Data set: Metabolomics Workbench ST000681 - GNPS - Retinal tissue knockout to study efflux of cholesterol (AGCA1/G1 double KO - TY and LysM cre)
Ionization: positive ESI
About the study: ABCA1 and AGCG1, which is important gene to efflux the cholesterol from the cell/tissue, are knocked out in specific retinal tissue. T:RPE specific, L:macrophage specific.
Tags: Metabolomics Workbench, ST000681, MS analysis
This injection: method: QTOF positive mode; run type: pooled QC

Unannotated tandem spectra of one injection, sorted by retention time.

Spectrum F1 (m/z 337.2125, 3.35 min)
337.209 (46), 296.305 (42), 296.290 (80), 279.161 (132), 279.091 (12), 251.188 (14), 205.088 (121), 167.034 (15), 149.023 (1000), 121.027 (16), 59.062 (710)

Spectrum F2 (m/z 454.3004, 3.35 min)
454.305 (345), 437.379 (12), 413.325 (17), 413.267 (740), 337.263 (26), 337.241 (21), 337.214 (208), 337.151 (67), 337.127 (23), 301.141 (55), 296.294 (263), 296.210 (22), 296.197 (39), 296.149 (19), 279.186 (12), 279.158 (295), 279.088 (33), 252.969 (27), 205.085 (236), 191.071 (12), 184.021 (23), 163.061 (14), 159.099 (32), 159.059 (20), 149.023 (1000), 101.060 (53), 87.043 (35), 59.061 (29)

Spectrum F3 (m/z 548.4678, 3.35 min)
531.450 (56), 531.429 (53), 531.289 (59), 531.265 (46), 454.362 (31), 454.333 (42), 454.320 (51), 454.302 (212), 413.265 (1000), 397.205 (35), 337.266 (68), 337.235 (45), 337.210 (215), 301.144 (35), 296.291 (224), 296.205 (45), 279.232 (54), 279.181 (63), 279.163 (176), 279.091 (52), 251.201 (93), 205.085 (129), 195.130 (36), 173.145 (38), 159.067 (46), 149.022 (292), 137.134 (42), 119.084 (175)

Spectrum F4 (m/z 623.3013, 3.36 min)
623.309 (659), 548.480 (94), 548.452 (188), 548.371 (49), 548.347 (40), 548.294 (153), 531.452 (95), 531.431 (104), 531.303 (38), 531.280 (257), 507.252 (48), 488.241 (37), 454.378 (126), 454.308 (298), 413.266 (1000), 411.978 (43), 337.209 (34), 301.133 (64), 296.296 (243), 279.252 (35), 279.235 (171), 279.189 (55), 279.161 (206), 251.200 (258), 205.083 (140), 149.025 (238), 119.087 (70), 59.062 (360)

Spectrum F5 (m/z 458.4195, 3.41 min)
458.425 (156), 441.402 (48), 441.340 (86), 441.313 (54), 423.386 (109), 405.380 (40), 398.302 (50), 371.393 (107), 371.316 (1000), 371.279 (35), 371.251 (55), 371.206 (538), 371.184 (72), 371.175 (40), 371.163 (64), 354.351 (115), 326.329 (63), 315.184 (84), 291.236 (44), 259.189 (405), 241.200 (46), 241.179 (107), 235.168 (571), 179.108 (38), 147.064 (271), 129.052 (68), 88.113 (425), 59.063 (72)

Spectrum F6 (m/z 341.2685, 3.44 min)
341.267 (134), 296.961 (21), 284.339 (107), 284.295 (1000), 284.210 (42), 278.266 (52), 278.212 (41), 278.175 (62), 278.158 (62), 278.113 (21), 261.138 (30), 239.136 (38), 229.135 (19), 199.957 (44), 194.087 (17), 194.036 (35), 187.102 (17), 176.020 (58), 158.006 (31), 152.069 (23), 149.018 (15), 117.020 (112), 99.008 (97), 71.087 (55), 59.062 (33), 59.049 (19), 57.073 (59)

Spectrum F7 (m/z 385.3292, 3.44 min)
385.324 (194), 368.274 (147), 350.337 (34), 342.347 (67), 341.305 (375), 341.253 (200), 341.177 (183), 341.122 (96), 341.091 (264), 341.076 (81), 284.323 (46), 284.296 (1000), 284.238 (91), 284.162 (30), 284.141 (30), 278.140 (90), 267.192 (44), 229.137 (130), 183.096 (49), 176.018 (143), 175.021 (48), 165.068 (127), 152.057 (33), 135.127 (42), 60.054 (31), 59.063 (193), 59.048 (41), 57.075 (54)

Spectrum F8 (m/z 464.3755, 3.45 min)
464.370 (223), 446.363 (46), 436.423 (18), 436.386 (104), 436.347 (184), 436.272 (127), 419.379 (22), 419.346 (27), 418.377 (35), 403.382 (70), 403.345 (117), 403.325 (22), 403.285 (26), 403.250 (43), 403.227 (174), 403.169 (26), 391.329 (34), 391.286 (813), 386.342 (94), 385.337 (268), 279.166 (68), 279.153 (40), 181.049 (23), 167.035 (120), 163.146 (22), 149.023 (1000), 133.092 (36), 74.097 (329)

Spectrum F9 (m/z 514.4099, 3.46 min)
514.410 (361), 492.408 (654), 492.333 (126), 479.381 (96), 475.300 (449), 436.353 (411), 419.361 (143), 419.234 (316), 417.364 (71), 403.323 (158), 403.217 (79), 391.289 (1000), 385.339 (343), 385.323 (86), 363.176 (492), 335.340 (64), 307.105 (278), 279.156 (204), 251.051 (111), 247.127 (82), 227.089 (193), 171.029 (282), 167.035 (79), 149.024 (511), 143.035 (73), 125.024 (189), 113.056 (84), 57.072 (155)

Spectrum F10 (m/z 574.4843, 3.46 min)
574.489 (532), 557.458 (503), 540.467 (121), 540.429 (851), 539.451 (148), 523.406 (534), 514.421 (197), 514.395 (135), 505.394 (146), 492.426 (109), 492.406 (141), 475.285 (103), 464.376 (252), 419.242 (134), 391.286 (441), 279.231 (119), 279.157 (1000), 277.216 (236), 271.118 (380), 253.106 (356), 235.098 (189), 211.096 (135), 207.103 (154), 205.085 (432), 191.106 (586), 165.089 (264), 163.114 (101), 149.022 (730)

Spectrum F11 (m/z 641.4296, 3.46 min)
574.481 (512), 574.435 (178), 557.460 (716), 540.428 (786), 539.475 (89), 539.433 (111), 523.431 (145), 523.399 (358), 521.447 (89), 514.438 (147), 514.401 (106), 492.400 (203), 479.375 (90), 475.294 (99), 458.388 (139), 391.290 (190), 391.276 (88), 363.173 (131), 279.162 (1000), 277.216 (182), 271.119 (203), 253.103 (149), 235.099 (135), 219.174 (249), 205.088 (461), 191.107 (187), 165.090 (120), 149.024 (440)

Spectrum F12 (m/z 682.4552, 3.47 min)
641.490 (437), 641.460 (153), 641.439 (252), 641.391 (147), 624.448 (123), 574.482 (378), 574.455 (272), 557.468 (435), 557.438 (234), 540.424 (699), 540.314 (114), 523.409 (621), 514.410 (318), 497.382 (156), 492.404 (171), 487.381 (124), 475.311 (145), 391.292 (245), 385.333 (110), 363.166 (200), 317.258 (112), 279.226 (153), 279.159 (1000), 277.210 (127), 271.125 (200), 219.176 (336), 205.084 (257), 149.024 (208)

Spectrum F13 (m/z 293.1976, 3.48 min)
266.247 (218), 266.187 (653), 266.173 (435), 266.155 (544), 249.182 (105), 249.164 (421), 231.160 (1000), 213.106 (97), 151.109 (164), 150.030 (327), 149.025 (163), 128.947 (76), 112.093 (212), 59.068 (51), 59.061 (231)

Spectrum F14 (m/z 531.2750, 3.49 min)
531.277 (587), 500.380 (339), 500.267 (34), 483.349 (196), 468.392 (75), 468.355 (94), 468.330 (52), 468.296 (36), 410.379 (54), 410.321 (77), 410.288 (154), 410.263 (46), 410.241 (41), 397.199 (43), 394.306 (84), 393.279 (38), 307.117 (36), 293.163 (30), 291.220 (35), 283.188 (51), 283.170 (44), 266.172 (48), 263.134 (37), 235.147 (46), 195.121 (32), 175.131 (48), 133.065 (147), 119.086 (1000)

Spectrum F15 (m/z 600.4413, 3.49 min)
547.499 (53), 531.441 (82), 531.380 (44), 531.277 (1000), 500.374 (210), 500.349 (40), 483.355 (78), 468.389 (134), 468.338 (79), 468.314 (111), 468.293 (53), 453.355 (120), 451.356 (41), 425.325 (106), 415.260 (47), 415.246 (37), 411.182 (48), 410.307 (59), 410.281 (104), 397.207 (91), 394.298 (94), 327.180 (68), 307.115 (37), 283.181 (59), 263.125 (54), 133.085 (41), 133.063 (69), 119.086 (65)

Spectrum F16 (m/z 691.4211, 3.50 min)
691.415 (275), 600.458 (490), 600.392 (17), 531.272 (104), 529.506 (12), 500.379 (31), 483.353 (14), 468.392 (12), 468.329 (18), 453.359 (31), 425.324 (30), 415.252 (19), 413.266 (1000), 397.212 (12), 327.180 (21), 301.141 (381)

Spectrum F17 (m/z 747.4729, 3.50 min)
730.435 (11), 729.544 (13), 691.418 (261), 674.377 (17), 618.316 (43), 600.461 (200), 600.401 (13), 562.252 (12), 531.273 (47), 506.190 (26), 500.393 (11), 453.349 (21), 413.266 (1000), 301.141 (316)

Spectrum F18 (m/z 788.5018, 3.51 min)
747.569 (53), 747.526 (121), 747.473 (74), 747.443 (33), 747.401 (17), 747.322 (31), 730.443 (14), 729.524 (48), 691.491 (19), 691.422 (347), 674.377 (65), 618.311 (157), 600.524 (17), 600.464 (198), 600.324 (14), 583.399 (14), 562.272 (22), 562.241 (30), 547.512 (17), 531.297 (14), 531.269 (47), 506.191 (62), 453.352 (20), 413.266 (1000), 301.141 (292), 276.095 (17), 184.073 (146), 59.061 (19)

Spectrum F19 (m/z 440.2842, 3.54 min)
440.287 (136), 423.381 (15), 423.254 (17), 415.350 (24), 415.272 (276), 415.219 (29), 415.198 (28), 413.265 (1000), 405.380 (20), 366.258 (27), 301.142 (50), 203.129 (19), 198.990 (14), 173.118 (10), 115.074 (17), 87.044 (18), 59.051 (13)

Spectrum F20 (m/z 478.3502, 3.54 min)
440.304 (140), 423.252 (13), 415.273 (81), 415.222 (15), 413.267 (296), 203.125 (11), 88.112 (1000), 88.075 (14)

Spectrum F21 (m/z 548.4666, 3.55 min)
548.462 (84), 531.442 (148), 531.272 (226), 495.422 (17), 495.412 (13), 478.391 (1000), 478.284 (20), 478.232 (14), 440.321 (46), 440.294 (176), 423.271 (10), 415.273 (82), 415.227 (15), 413.267 (326), 411.188 (10), 397.195 (56), 383.333 (16), 366.251 (11), 311.295 (12), 301.137 (12), 279.232 (53), 279.115 (14), 263.133 (11), 251.200 (68), 173.131 (18), 135.114 (16), 133.062 (41), 119.085 (134)

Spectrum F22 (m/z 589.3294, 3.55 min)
589.328 (964), 548.481 (78), 548.453 (170), 548.406 (188), 548.362 (44), 548.281 (53), 531.441 (254), 531.272 (437), 513.464 (30), 513.420 (50), 495.409 (41), 478.391 (1000), 478.239 (32), 440.422 (26), 440.336 (42), 440.308 (93), 440.267 (43), 426.319 (33), 419.307 (32), 415.269 (88), 413.263 (289), 405.373 (52), 279.233 (133), 269.238 (31), 263.124 (38), 251.199 (81), 119.082 (26), 59.062 (325)

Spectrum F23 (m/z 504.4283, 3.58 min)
504.427 (513), 469.352 (231), 446.417 (17), 446.380 (359), 429.401 (29), 429.366 (141), 429.321 (278), 429.241 (1000), 429.198 (26), 428.366 (789), 412.385 (22), 412.348 (19), 394.365 (16), 391.334 (13), 391.286 (15), 362.313 (19), 327.281 (26), 313.279 (39), 279.979 (17), 231.120 (34), 187.149 (15), 174.127 (13), 167.034 (15), 165.091 (198), 164.081 (22), 149.022 (38), 133.065 (15), 59.063 (47)

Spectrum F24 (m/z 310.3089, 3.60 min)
293.202 (628), 293.182 (964), 193.137 (43), 149.021 (38), 131.067 (179), 121.098 (34), 101.060 (1000), 87.052 (88), 87.046 (29), 72.044 (80), 59.051 (639), 57.033 (47)

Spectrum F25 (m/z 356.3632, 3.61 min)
339.317 (46), 310.302 (385), 310.223 (230), 310.187 (66), 293.209 (181), 293.198 (260), 293.183 (202), 292.260 (21), 254.250 (20), 249.181 (79), 237.112 (57), 175.141 (49), 166.131 (64), 159.096 (47), 149.062 (46), 149.018 (53), 101.055 (13), 88.109 (23), 87.048 (12), 59.063 (1000)

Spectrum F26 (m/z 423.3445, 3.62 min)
423.346 (106), 391.284 (187), 279.160 (38), 167.034 (52), 149.023 (1000), 121.027 (25)

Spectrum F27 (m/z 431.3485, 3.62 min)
431.350 (36), 423.345 (621), 423.293 (13), 423.225 (13), 422.002 (31), 405.370 (16), 396.383 (19), 391.283 (356), 279.159 (99), 167.032 (29), 149.022 (1000)

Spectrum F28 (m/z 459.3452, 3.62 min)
459.349 (212), 442.350 (16), 431.346 (102), 431.297 (26), 431.263 (218), 431.226 (63), 431.172 (20), 423.820 (16), 423.343 (1000), 423.303 (71), 423.189 (20), 423.179 (12), 396.388 (11), 391.286 (546), 391.116 (45), 383.335 (12), 383.320 (11), 365.328 (26), 337.331 (14), 301.139 (96), 279.161 (140), 181.087 (10), 167.033 (51), 149.022 (568), 69.046 (36), 59.061 (135)

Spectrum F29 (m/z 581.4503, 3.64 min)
581.452 (129), 579.530 (88), 579.496 (34), 579.444 (299), 579.394 (20), 579.366 (13), 579.306 (78), 579.275 (17), 561.486 (126), 545.500 (33), 543.475 (18), 540.429 (281), 540.345 (22), 523.422 (28), 523.396 (97), 459.395 (14), 459.259 (19), 447.391 (18), 423.345 (58), 391.296 (18), 303.145 (29), 302.147 (45), 301.140 (1000), 271.116 (53), 253.108 (15), 211.095 (14), 191.105 (31), 59.062 (50)

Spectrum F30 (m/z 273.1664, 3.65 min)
273.164 (1000), 88.114 (50), 59.063 (193)

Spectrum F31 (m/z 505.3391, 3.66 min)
505.336 (94), 442.416 (12), 442.374 (12), 442.336 (141), 442.287 (35), 429.371 (11), 425.313 (139), 407.401 (22), 393.351 (22), 389.214 (15), 359.376 (102), 359.247 (32), 359.203 (161), 359.168 (23), 341.324 (17), 327.290 (13), 313.211 (36), 299.097 (13), 298.311 (1000), 273.255 (12), 273.167 (41), 233.178 (14), 175.132 (13), 149.021 (20), 147.114 (13), 133.086 (17), 115.081 (13), 59.062 (81)

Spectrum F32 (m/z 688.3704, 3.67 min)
688.371 (29), 671.358 (10), 671.334 (12), 670.522 (12), 670.311 (190), 653.283 (1000), 645.497 (143), 597.221 (260), 541.153 (99), 409.065 (16), 393.288 (19), 392.285 (21), 391.289 (11), 329.095 (20), 298.310 (28), 184.071 (12), 149.021 (18)

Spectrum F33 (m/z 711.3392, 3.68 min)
711.336 (657), 688.564 (14), 688.521 (100), 688.479 (18), 688.406 (27), 688.370 (39), 671.504 (15), 671.336 (42), 670.528 (13), 670.496 (15), 670.396 (17), 670.344 (21), 670.308 (158), 653.368 (18), 653.285 (1000), 645.512 (58), 645.485 (96), 597.220 (318), 551.281 (43), 549.267 (19), 541.160 (108), 431.228 (39), 409.068 (15), 393.293 (34), 392.291 (30), 391.279 (36), 280.162 (13), 59.062 (108)

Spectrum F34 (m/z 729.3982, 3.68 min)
729.398 (189), 712.552 (20), 711.537 (24), 711.508 (23), 711.416 (70), 711.335 (1000), 688.558 (18), 688.521 (115), 688.475 (28), 688.378 (42), 688.316 (18), 671.503 (18), 671.317 (25), 670.455 (25), 670.324 (68), 670.291 (41), 653.471 (21), 653.283 (837), 645.504 (111), 645.439 (17), 597.219 (194), 541.166 (68), 483.373 (22), 433.358 (23), 413.256 (19), 392.293 (35), 391.290 (19), 59.061 (22)

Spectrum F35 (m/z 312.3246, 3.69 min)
312.327 (1000), 256.266 (264), 123.045 (92), 121.062 (23), 59.061 (32), 59.053 (16), 57.072 (125)

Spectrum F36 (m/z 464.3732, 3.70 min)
464.378 (115), 447.345 (14), 447.290 (119), 423.325 (56), 401.344 (1000), 401.214 (78), 401.177 (15), 383.337 (170), 380.329 (29), 380.309 (17), 380.269 (24), 380.242 (24), 380.220 (15), 365.319 (31), 325.289 (15), 312.329 (129), 271.200 (18), 257.191 (15), 256.262 (24), 251.042 (26), 247.246 (20), 195.124 (14), 181.021 (20), 177.126 (54), 165.092 (32), 159.115 (17), 149.093 (19), 74.097 (178)

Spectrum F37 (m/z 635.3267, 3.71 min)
635.326 (1000), 579.264 (196), 538.425 (974), 538.327 (24), 523.203 (119), 521.390 (13), 480.266 (18), 478.392 (581), 478.256 (16), 467.142 (77), 464.372 (41), 464.336 (17), 447.302 (33), 423.327 (17), 401.341 (83), 401.213 (17), 383.331 (16), 371.256 (14), 361.093 (32), 312.339 (15), 279.118 (25), 271.200 (27), 241.193 (13), 223.050 (14), 219.175 (65), 184.072 (36), 163.111 (33), 59.063 (20)

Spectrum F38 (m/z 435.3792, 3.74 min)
435.385 (672), 430.423 (126), 430.391 (45), 430.368 (127), 430.327 (95), 430.304 (54), 430.241 (364), 417.365 (66), 413.364 (270), 400.330 (50), 395.389 (1000), 395.354 (93), 377.387 (294), 359.373 (102), 311.293 (55), 297.281 (40), 281.256 (41), 255.224 (60), 191.180 (41), 185.165 (43), 181.158 (47), 177.165 (69), 171.143 (48), 163.143 (39), 157.082 (39), 149.132 (61), 135.115 (47), 59.062 (59)

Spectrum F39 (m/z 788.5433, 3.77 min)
788.545 (1000), 770.548 (9), 693.506 (18), 693.453 (42), 693.424 (8), 693.400 (37), 693.368 (47), 693.316 (6), 564.440 (497), 564.367 (9), 564.258 (6), 457.367 (15), 457.338 (6), 457.289 (18), 449.381 (7), 449.338 (104), 435.393 (11), 435.371 (6), 415.273 (65), 414.269 (73), 413.268 (39), 401.235 (7), 397.297 (14), 395.387 (6), 303.154 (7), 302.145 (26), 301.144 (22), 184.073 (176)

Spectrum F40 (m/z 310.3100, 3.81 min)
310.310 (1000), 293.195 (230), 275.151 (8), 265.181 (11), 250.180 (12), 237.110 (11), 217.142 (6), 159.065 (8), 149.023 (10), 101.060 (41), 87.044 (5), 59.051 (12)

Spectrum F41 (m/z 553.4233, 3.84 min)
553.420 (1000), 512.476 (52), 512.408 (698), 512.344 (580), 512.296 (52), 495.374 (217), 477.396 (45), 477.362 (171), 467.378 (168), 449.359 (149), 431.351 (43), 421.369 (313), 417.335 (50), 407.365 (43), 391.354 (55), 389.336 (38), 379.359 (213), 363.334 (37), 361.311 (49), 336.325 (128), 336.200 (39), 336.138 (58), 336.118 (50), 335.331 (44), 333.316 (37), 327.200 (244), 319.298 (80), 59.062 (214)

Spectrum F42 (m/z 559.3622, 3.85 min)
559.365 (1000), 553.560 (32), 553.490 (45), 553.420 (901), 553.332 (43), 553.291 (51), 553.253 (49), 541.448 (35), 535.408 (49), 524.436 (29), 517.474 (33), 512.408 (342), 512.336 (207), 512.295 (51), 495.409 (37), 495.370 (103), 495.237 (36), 477.397 (34), 477.356 (58), 467.372 (36), 461.354 (38), 449.372 (49), 449.355 (47), 421.367 (96), 379.357 (35), 327.205 (41), 327.191 (35), 59.062 (124)

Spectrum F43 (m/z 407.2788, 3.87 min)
407.275 (667), 402.395 (145), 402.371 (73), 402.321 (1000), 402.225 (112), 402.201 (15), 402.193 (22), 401.017 (13), 389.330 (18), 385.335 (15), 385.321 (44), 385.294 (254), 385.214 (23), 367.313 (49), 363.296 (14), 363.288 (14), 342.097 (12), 340.370 (50), 335.311 (55), 321.297 (16), 301.140 (64), 290.934 (15), 284.258 (19), 283.274 (23), 179.107 (25), 129.102 (69), 129.054 (15), 59.061 (17)

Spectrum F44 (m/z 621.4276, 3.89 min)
621.426 (772), 574.480 (279), 574.413 (30), 574.331 (24), 574.302 (12), 574.268 (13), 561.363 (19), 561.146 (11), 557.455 (277), 557.304 (11), 556.456 (10), 539.443 (77), 487.391 (11), 425.344 (13), 413.337 (14), 413.266 (1000), 369.324 (13), 343.227 (12), 301.141 (36), 279.242 (12), 279.230 (23), 279.159 (416), 277.219 (28), 205.085 (170), 184.073 (36), 149.022 (174), 59.062 (89)

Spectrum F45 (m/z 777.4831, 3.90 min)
777.486 (425), 742.447 (25), 686.373 (29), 648.355 (47), 648.325 (124), 621.525 (52), 621.489 (120), 621.425 (1000), 621.340 (50), 621.307 (32), 592.269 (53), 574.479 (149), 557.463 (157), 539.429 (23), 524.260 (26), 521.433 (25), 499.367 (21), 468.216 (35), 413.266 (465), 346.178 (24), 343.220 (27), 279.159 (136), 219.175 (256), 217.158 (31), 205.084 (43), 184.072 (41), 179.104 (69), 163.112 (40)

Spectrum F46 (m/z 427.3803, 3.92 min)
427.381 (71), 410.284 (308), 392.356 (47), 311.333 (46), 311.302 (1000), 311.253 (373), 311.227 (114), 311.187 (247), 311.159 (74), 311.140 (68), 294.207 (185), 294.186 (292), 293.276 (74), 277.174 (169), 276.206 (50), 266.188 (42), 239.240 (145), 221.122 (157), 203.129 (43), 203.113 (54), 195.176 (44), 175.107 (81), 159.062 (49), 149.018 (88), 135.118 (70), 131.075 (59), 101.058 (41), 59.063 (140)

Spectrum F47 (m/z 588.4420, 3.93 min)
588.440 (1000), 586.570 (16), 580.562 (18), 580.522 (151), 580.435 (675), 580.360 (25), 580.304 (134), 563.374 (332), 562.498 (116), 553.455 (19), 545.421 (25), 443.303 (17), 441.331 (44), 427.362 (18), 427.314 (124), 427.256 (41), 425.315 (45), 383.312 (23), 313.237 (25), 311.303 (42), 302.145 (438), 301.143 (416), 294.207 (22), 285.251 (20), 240.098 (24), 227.131 (18), 184.072 (139), 181.024 (17)

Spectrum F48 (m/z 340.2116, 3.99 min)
340.216 (247), 338.341 (1000), 338.265 (28), 338.216 (74), 338.175 (13), 337.282 (13), 321.319 (124), 321.213 (29), 303.303 (71), 256.264 (26), 237.222 (13), 233.172 (12), 226.219 (19), 223.202 (12), 221.227 (12), 198.186 (20), 177.162 (15), 170.156 (17), 163.149 (13), 162.038 (13), 149.134 (19), 149.124 (13), 142.124 (15), 135.114 (27), 131.069 (13), 128.105 (16), 128.052 (146), 59.052 (13)

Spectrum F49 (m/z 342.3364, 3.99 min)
342.338 (81), 340.396 (36), 340.362 (87), 340.318 (28), 340.212 (365), 338.343 (1000), 338.213 (28), 325.306 (177), 323.314 (52), 321.314 (134), 307.302 (28), 303.304 (91), 301.140 (299), 289.287 (29), 282.285 (24), 269.238 (28), 256.262 (30), 233.231 (23), 171.136 (26), 167.146 (29), 162.036 (27), 149.130 (43), 143.106 (29), 139.113 (26), 135.119 (39), 128.053 (88), 71.088 (26), 57.072 (37)

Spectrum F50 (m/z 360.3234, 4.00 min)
360.328 (509), 342.376 (47), 342.335 (103), 342.296 (73), 342.221 (42), 340.397 (93), 340.345 (73), 340.213 (371), 338.344 (1000), 338.213 (41), 325.308 (284), 321.323 (45), 321.311 (76), 307.313 (34), 307.300 (39), 303.306 (120), 301.143 (723), 289.290 (65), 255.232 (27), 241.214 (37), 232.962 (32), 213.185 (45), 181.161 (55), 177.171 (56), 163.152 (43), 163.074 (496), 157.128 (27), 105.035 (33)

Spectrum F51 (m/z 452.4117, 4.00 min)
452.405 (129), 439.375 (67), 439.347 (100), 439.328 (218), 439.281 (94), 435.374 (178), 417.378 (357), 360.324 (1000), 343.164 (136), 342.336 (165), 342.311 (94), 342.214 (94), 340.218 (285), 340.202 (173), 338.341 (936), 338.217 (82), 325.303 (148), 321.324 (90), 301.143 (897), 289.287 (76), 239.147 (123), 199.170 (72), 173.108 (76), 163.074 (364), 149.019 (86), 133.085 (69), 60.067 (69), 59.063 (161)
